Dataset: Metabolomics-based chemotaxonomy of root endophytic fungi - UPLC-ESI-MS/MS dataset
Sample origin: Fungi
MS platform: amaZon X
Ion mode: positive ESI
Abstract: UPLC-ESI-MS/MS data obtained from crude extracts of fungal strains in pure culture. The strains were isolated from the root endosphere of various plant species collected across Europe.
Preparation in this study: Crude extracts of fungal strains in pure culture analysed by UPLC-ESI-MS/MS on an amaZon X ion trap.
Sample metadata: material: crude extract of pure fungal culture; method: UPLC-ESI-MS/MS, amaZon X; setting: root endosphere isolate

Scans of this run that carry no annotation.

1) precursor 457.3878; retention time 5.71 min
    439.0980 / 1.00
    237.0408 / 0.74
    221.0703 / 0.39
    413.1022 / 0.27
    219.0403 / 0.22
    440.0811 / 0.21
    373.1141 / 0.16
    441.0952 / 0.16
    238.0193 / 0.07
    421.1165 / 0.06

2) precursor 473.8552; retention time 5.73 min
    457.0885 / 1.00
    455.0984 / 0.17
    237.0296 / 0.13
    219.0341 / 0.08
    389.0636 / 0.06
    456.1198 / 0.06
    429.1306 / 0.03
    220.0522 / 0.03
    437.1823 / 0.02
    193.0283 / 0.02

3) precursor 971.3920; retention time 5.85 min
    497.0722 / 1.00
    495.1211 / 0.59
    496.1044 / 0.15
    498.0358 / 0.09

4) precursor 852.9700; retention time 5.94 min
    706.4368 / 1.00
    707.3884 / 0.55
    398.3268 / 0.26
    708.3947 / 0.10
    399.3623 / 0.08
    380.3472 / 0.04
    560.3324 / 0.03

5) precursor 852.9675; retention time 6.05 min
    706.4185 / 1.00
    707.3942 / 0.40
    398.3427 / 0.19
    708.3851 / 0.12
    399.3045 / 0.06
    560.3348 / 0.03

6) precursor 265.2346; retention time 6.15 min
    203.0544 / 1.00
    247.0301 / 0.87
    139.0811 / 0.11
    204.0834 / 0.07
    219.0177 / 0.05
    191.0912 / 0.04
    175.1444 / 0.04
    177.0244 / 0.04
    248.0492 / 0.04

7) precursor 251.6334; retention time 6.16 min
    233.0437 / 1.00
    139.0437 / 0.65
    205.0676 / 0.46
    168.0749 / 0.41
    209.0245 / 0.22
    174.0331 / 0.20
    234.0559 / 0.19
    167.0265 / 0.18
    177.0919 / 0.17
    189.1039 / 0.16

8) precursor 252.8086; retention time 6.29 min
    233.0949 / 1.00
    235.0847 / 0.79
    209.0908 / 0.71
    181.0499 / 0.34
    139.0379 / 0.27
    205.0764 / 0.22
    207.0799 / 0.18
    193.0355 / 0.16
    141.0396 / 0.15
    234.0870 / 0.14

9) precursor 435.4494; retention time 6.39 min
    202.9945 / 1.00
    417.1820 / 0.92
    273.0645 / 0.88
    418.1170 / 0.46
    416.0974 / 0.39
    271.0905 / 0.34
    419.1831 / 0.28
    255.0733 / 0.23
    361.0621 / 0.21
    205.0337 / 0.18

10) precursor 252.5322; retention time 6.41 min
    233.0606 / 1.00
    209.0860 / 0.84
    205.0695 / 0.62
    235.0944 / 0.31
    141.0220 / 0.31
    181.0518 / 0.30
    139.0289 / 0.23
    219.0500 / 0.19
    165.0485 / 0.17
    207.0515 / 0.15

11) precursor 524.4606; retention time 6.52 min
    288.9959 / 1.00
    507.0189 / 0.74
    223.0662 / 0.19
    290.0229 / 0.13
    273.0267 / 0.08
    508.0172 / 0.07
    441.0649 / 0.06
    506.1733 / 0.04
    505.2337 / 0.04
    237.0357 / 0.03

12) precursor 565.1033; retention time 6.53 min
    488.9917 / 1.00
    261.0365 / 0.98
    507.0191 / 0.88
    326.9849 / 0.62
    489.9870 / 0.32
    461.0224 / 0.19
    547.1171 / 0.18
    546.1475 / 0.18
    508.0322 / 0.14
    242.9976 / 0.13

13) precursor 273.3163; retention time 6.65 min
    240.8680 / 1.00
    213.0769 / 0.79
    226.0088 / 0.58
    256.0845 / 0.58
    239.0218 / 0.48
    197.1467 / 0.41
    255.0679 / 0.31
    253.0854 / 0.31
    156.9598 / 0.28
    191.1467 / 0.24

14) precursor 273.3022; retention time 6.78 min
    255.1546 / 1.00
    111.1088 / 0.57
    253.0370 / 0.56
    241.0259 / 0.46
    214.1159 / 0.38
    231.0218 / 0.35
    256.0488 / 0.33
    107.0842 / 0.30
    227.2090 / 0.29
    228.8969 / 0.27

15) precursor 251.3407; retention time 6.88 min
    141.0453 / 1.00
    177.0658 / 0.33
    175.0763 / 0.25
    219.0400 / 0.12
    189.0766 / 0.11
    147.1356 / 0.11
    111.0930 / 0.07
    157.0975 / 0.06
    133.1230 / 0.05
    209.0819 / 0.05

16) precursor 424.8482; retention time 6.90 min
    407.2154 / 1.00
    406.2037 / 0.98
    405.2379 / 0.77
    408.1328 / 0.21
    389.2292 / 0.20
    381.1464 / 0.18
    349.2405 / 0.12
    283.1385 / 0.12
    325.1650 / 0.10
    363.1629 / 0.10

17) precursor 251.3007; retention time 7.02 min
    141.0411 / 1.00
    177.0685 / 0.28
    175.0610 / 0.26
    189.0707 / 0.11
    147.0804 / 0.11
    219.0610 / 0.10
    157.0308 / 0.08
    209.0214 / 0.07
    111.0726 / 0.06
    233.0807 / 0.06

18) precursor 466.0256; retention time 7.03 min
    448.2293 / 1.00
    446.1914 / 0.88
    447.1747 / 0.37
    271.1605 / 0.36
    449.2518 / 0.35
    406.1533 / 0.22
    273.1031 / 0.20
    297.0848 / 0.16
    431.1363 / 0.14
    244.0776 / 0.14

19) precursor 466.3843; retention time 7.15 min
    449.2117 / 1.00
    448.1795 / 0.84
    447.1534 / 0.66
    439.1910 / 0.41
    408.1445 / 0.35
    273.1300 / 0.34
    421.2014 / 0.29
    450.1201 / 0.23
    245.0909 / 0.22
    395.1546 / 0.18

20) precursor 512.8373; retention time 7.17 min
    453.0986 / 1.00
    261.0233 / 0.71
    495.1801 / 0.71
    467.1509 / 0.58
    494.2132 / 0.58
    493.1682 / 0.49
    273.0443 / 0.47
    496.2529 / 0.46
    258.9998 / 0.44
    369.1405 / 0.34

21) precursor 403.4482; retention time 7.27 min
    367.1136 / 1.00
    327.1251 / 0.91
    341.1234 / 0.61
    271.0084 / 0.47
    368.1095 / 0.24
    347.0184 / 0.22
    385.0977 / 0.21
    285.0248 / 0.19
    359.0934 / 0.18
    328.1319 / 0.18

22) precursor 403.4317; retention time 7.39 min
    367.1125 / 1.00
    341.1202 / 0.67
    327.0980 / 0.58
    359.1359 / 0.34
    368.1290 / 0.23
    385.0970 / 0.18
    271.0322 / 0.18
    347.0796 / 0.17
    342.0977 / 0.13
    285.0635 / 0.13

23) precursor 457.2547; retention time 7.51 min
    439.2407 / 1.00
    437.1844 / 0.79
    409.2038 / 0.55
    440.2369 / 0.52
    438.2077 / 0.48
    421.1954 / 0.45
    419.2662 / 0.25
    422.2314 / 0.19
    410.2434 / 0.15
    237.0837 / 0.13

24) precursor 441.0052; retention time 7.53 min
    423.2020 / 1.00
    421.2636 / 0.96
    422.2419 / 0.41
    405.1888 / 0.39
    424.1489 / 0.21
    403.2150 / 0.19
    406.2363 / 0.15
    261.0940 / 0.15
    404.1515 / 0.13
    271.0970 / 0.13

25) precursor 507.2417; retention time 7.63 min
    409.2660 / 1.00
    489.1747 / 0.68
    391.2302 / 0.42
    407.2661 / 0.40
    462.2115 / 0.38
    427.2316 / 0.35
    410.2496 / 0.29
    269.1548 / 0.29
    490.1814 / 0.21
    425.2323 / 0.20

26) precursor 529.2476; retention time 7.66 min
    511.1933 / 1.00
    510.1789 / 0.67
    512.2218 / 0.63
    509.2082 / 0.49
    449.2467 / 0.48
    493.1628 / 0.26
    513.0382 / 0.22
    485.2400 / 0.17
    450.3065 / 0.13
    454.0844 / 0.13

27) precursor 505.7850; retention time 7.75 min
    407.2466 / 1.00
    425.2602 / 0.83
    409.2464 / 0.63
    285.1303 / 0.43
    408.2568 / 0.33
    337.1710 / 0.23
    426.2361 / 0.19
    245.1247 / 0.19
    283.0686 / 0.17
    284.1006 / 0.16

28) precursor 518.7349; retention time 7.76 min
    489.1543 / 1.00
    490.1604 / 0.30
    395.0641 / 0.30
    471.1757 / 0.25
    419.1979 / 0.18
    499.1328 / 0.16
    491.1834 / 0.15
    437.2303 / 0.14
    500.1534 / 0.11
    277.0900 / 0.10

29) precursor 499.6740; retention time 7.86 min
    235.1075 / 1.00
    481.1714 / 0.28
    453.2038 / 0.26
    482.1368 / 0.16
    236.1289 / 0.14
    480.1919 / 0.11
    265.0247 / 0.10
    203.0700 / 0.09
    454.1735 / 0.06
    463.1940 / 0.06

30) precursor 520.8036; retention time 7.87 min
    287.0282 / 1.00
    477.1480 / 0.37
    257.0792 / 0.34
    288.0276 / 0.13
    503.1781 / 0.11
    502.2195 / 0.10
    501.1757 / 0.08
    478.2016 / 0.08
    433.1681 / 0.07
    258.0386 / 0.05

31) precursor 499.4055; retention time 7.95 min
    481.1585 / 1.00
    235.1058 / 0.66
    480.2112 / 0.50
    453.1973 / 0.46
    482.2259 / 0.38
    483.1979 / 0.20
    454.1233 / 0.13
    437.1620 / 0.12
    236.0531 / 0.12
    265.1122 / 0.11

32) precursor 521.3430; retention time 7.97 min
    287.0455 / 1.00
    477.1730 / 0.93
    502.1605 / 0.49
    504.2185 / 0.49
    503.1765 / 0.47
    257.0394 / 0.34
    441.2249 / 0.29
    423.2451 / 0.22
    505.1924 / 0.20
    424.2632 / 0.18

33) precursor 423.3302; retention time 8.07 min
    405.2739 / 1.00
    369.0915 / 0.99
    360.2541 / 0.89
    395.1841 / 0.62
    272.3110 / 0.54
    295.1195 / 0.47
    387.1548 / 0.46
    289.1504 / 0.30
    253.1991 / 0.26
    255.0642 / 0.26

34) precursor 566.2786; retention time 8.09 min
    548.2548 / 1.00
    357.1992 / 0.68
    549.2119 / 0.41
    564.2251 / 0.25
    530.2732 / 0.21
    358.1992 / 0.18
    420.2054 / 0.17
    531.2217 / 0.14
    547.1508 / 0.12
    440.1772 / 0.10

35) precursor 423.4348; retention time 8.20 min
    405.2182 / 1.00
    387.1693 / 0.20
    335.1298 / 0.17
    295.1025 / 0.16
    404.2240 / 0.15
    406.1688 / 0.15
    353.1693 / 0.14
    407.1915 / 0.12
    324.2258 / 0.10
    395.3187 / 0.09

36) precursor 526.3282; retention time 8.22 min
    508.2586 / 1.00
    490.2578 / 0.45
    291.0532 / 0.38
    507.1973 / 0.37
    509.2809 / 0.36
    506.2424 / 0.16
    292.1627 / 0.14
    278.1239 / 0.14
    489.1931 / 0.14
    510.2270 / 0.13

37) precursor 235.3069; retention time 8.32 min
    189.0786 / 1.00
    159.0788 / 0.90
    175.0849 / 0.80
    203.0471 / 0.78
    191.1147 / 0.65
    185.0564 / 0.51
    157.1235 / 0.40
    193.0841 / 0.40
    176.0843 / 0.38
    147.1148 / 0.38

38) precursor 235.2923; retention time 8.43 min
    159.1256 / 1.00
    191.1041 / 0.92
    189.0812 / 0.81
    175.0530 / 0.62
    203.0430 / 0.53
    176.1036 / 0.52
    147.1195 / 0.50
    157.0711 / 0.48
    185.0966 / 0.45
    207.0979 / 0.29

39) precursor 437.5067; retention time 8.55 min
    357.2206 / 1.00
    303.0970 / 0.61
    419.2240 / 0.38
    421.1996 / 0.34
    358.2217 / 0.24
    403.2224 / 0.13
    284.0830 / 0.13
    420.2143 / 0.10
    283.0971 / 0.10
    279.0226 / 0.09

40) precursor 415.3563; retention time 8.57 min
    119.0919 / 1.00
    295.0482 / 0.40
    397.1808 / 0.13
    133.0549 / 0.13
    275.0504 / 0.11
    127.0244 / 0.11
    279.0748 / 0.10
    120.0606 / 0.09
    398.1562 / 0.06
    276.9956 / 0.06

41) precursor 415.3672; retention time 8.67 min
    119.1088 / 1.00
    295.0542 / 0.29
    397.1636 / 0.28
    277.0394 / 0.24
    275.0471 / 0.18
    133.0881 / 0.15
    398.2159 / 0.14
    246.9976 / 0.12
    396.1743 / 0.11
    257.0382 / 0.10

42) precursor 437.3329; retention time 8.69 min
    357.2245 / 1.00
    418.2058 / 0.77
    421.2369 / 0.61
    283.0835 / 0.58
    420.2112 / 0.44
    419.1811 / 0.40
    303.1228 / 0.31
    285.1462 / 0.29
    393.2077 / 0.27
    400.1651 / 0.25

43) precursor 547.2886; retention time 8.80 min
    530.2073 / 1.00
    528.1709 / 0.47
    301.0528 / 0.42
    529.2614 / 0.30
    407.1198 / 0.27
    513.2057 / 0.26
    531.2843 / 0.25
    213.0085 / 0.22
    256.9788 / 0.20
    345.0265 / 0.20

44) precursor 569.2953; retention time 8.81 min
    489.2912 / 1.00
    411.0798 / 0.44
    490.2601 / 0.35
    551.2970 / 0.33
    427.2872 / 0.14
    552.2444 / 0.13
    412.0490 / 0.10
    550.2541 / 0.10
    463.2421 / 0.07
    367.0843 / 0.06

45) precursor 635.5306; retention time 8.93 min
    533.3893 / 1.00
    301.0249 / 0.77
    495.1542 / 0.73
    257.0010 / 0.73
    389.0274 / 0.69
    616.2367 / 0.65
    534.3154 / 0.60
    618.2834 / 0.57
    344.9598 / 0.52
    212.9263 / 0.43

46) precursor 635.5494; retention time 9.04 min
    618.2480 / 1.00
    616.1520 / 0.77
    617.2567 / 0.67
    533.2538 / 0.62
    619.2940 / 0.57
    588.2684 / 0.35
    343.0723 / 0.34
    602.2039 / 0.29
    616.3218 / 0.25
    573.1384 / 0.24

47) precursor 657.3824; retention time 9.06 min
    577.3650 / 1.00
    639.2744 / 0.81
    640.2540 / 0.46
    638.3256 / 0.34
    578.3280 / 0.27
    637.2673 / 0.26
    499.1382 / 0.21
    551.3805 / 0.13
    641.3013 / 0.13
    361.2358 / 0.13

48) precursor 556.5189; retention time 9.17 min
    538.1984 / 1.00
    528.1946 / 0.82
    540.1978 / 0.37
    539.2338 / 0.36
    477.2406 / 0.34
    520.2598 / 0.34
    537.2149 / 0.29
    510.1263 / 0.23
    500.1330 / 0.23
    494.2160 / 0.22

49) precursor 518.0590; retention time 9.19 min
    500.2562 / 1.00
    498.2229 / 0.94
    499.1976 / 0.40
    501.2700 / 0.30
    184.0157 / 0.16
    481.1456 / 0.08
    471.0450 / 0.07
    482.1824 / 0.06
    470.2082 / 0.05
    249.0755 / 0.05

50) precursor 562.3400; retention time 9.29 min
    544.2219 / 1.00
    526.2228 / 0.94
    509.2194 / 0.67
    527.2012 / 0.46
    545.1960 / 0.45
    446.1954 / 0.40
    510.2600 / 0.20
    293.2092 / 0.20
    481.2692 / 0.17
    508.3128 / 0.15

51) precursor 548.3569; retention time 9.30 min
    530.2377 / 1.00
    339.2031 / 0.96
    531.2363 / 0.33
    340.1992 / 0.21
    532.2806 / 0.17
    529.2111 / 0.12
    260.0341 / 0.12
    512.2742 / 0.12
    487.1995 / 0.07
    490.2709 / 0.07

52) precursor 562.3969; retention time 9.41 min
    544.2026 / 1.00
    543.1900 / 0.60
    526.1937 / 0.46
    545.1765 / 0.35
    509.2407 / 0.23
    546.2117 / 0.21
    527.2126 / 0.17
    446.1834 / 0.13
    525.2881 / 0.11
    481.2399 / 0.10

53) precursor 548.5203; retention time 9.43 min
    341.2039 / 1.00
    530.2469 / 0.12
    532.2673 / 0.10
    339.2522 / 0.08
    492.2552 / 0.07
    528.2217 / 0.07
    514.2548 / 0.06
    506.2642 / 0.06
    531.2363 / 0.05
    488.2441 / 0.03

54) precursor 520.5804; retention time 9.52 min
    184.0254 / 1.00
    502.2688 / 0.82
    503.3595 / 0.21
    504.2323 / 0.09
    185.0208 / 0.07
    484.2163 / 0.03
    501.4076 / 0.03
    183.1274 / 0.03
    258.1156 / 0.03

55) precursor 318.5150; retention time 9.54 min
    300.2308 / 1.00
    282.2267 / 0.61
    301.2133 / 0.10
    283.2945 / 0.09
    265.1961 / 0.08
    253.2638 / 0.03
    270.2340 / 0.03
    283.0694 / 0.03
    249.0850 / 0.03
    252.2340 / 0.02

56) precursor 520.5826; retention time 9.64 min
    502.2752 / 1.00
    184.0196 / 0.35
    503.2976 / 0.32
    504.2311 / 0.06

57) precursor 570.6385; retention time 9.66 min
    552.2833 / 1.00
    553.3322 / 0.39
    534.2570 / 0.21
    508.3652 / 0.19
    526.2763 / 0.15
    554.3091 / 0.13
    535.2948 / 0.10
    426.3125 / 0.05
    415.2477 / 0.05
    509.2814 / 0.04

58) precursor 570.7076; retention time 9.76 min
    552.2963 / 1.00
    555.3057 / 0.72
    553.2667 / 0.35
    554.2620 / 0.20
    534.3192 / 0.18
    336.1844 / 0.16
    415.1096 / 0.13
    508.3115 / 0.12
    526.2874 / 0.12
    551.2573 / 0.12

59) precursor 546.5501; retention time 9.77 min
    529.2492 / 1.00
    530.2220 / 0.75
    528.2974 / 0.54
    531.1777 / 0.21
    527.2603 / 0.16
    511.2609 / 0.12
    490.2218 / 0.12
    422.2099 / 0.11
    512.2383 / 0.10
    510.1989 / 0.09

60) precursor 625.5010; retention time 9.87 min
    349.0966 / 1.00
    419.1529 / 0.71
    424.1861 / 0.61
    469.1180 / 0.46
    606.2445 / 0.35
    369.0827 / 0.32
    608.2524 / 0.29
    607.2760 / 0.29
    423.2073 / 0.26
    478.2321 / 0.23
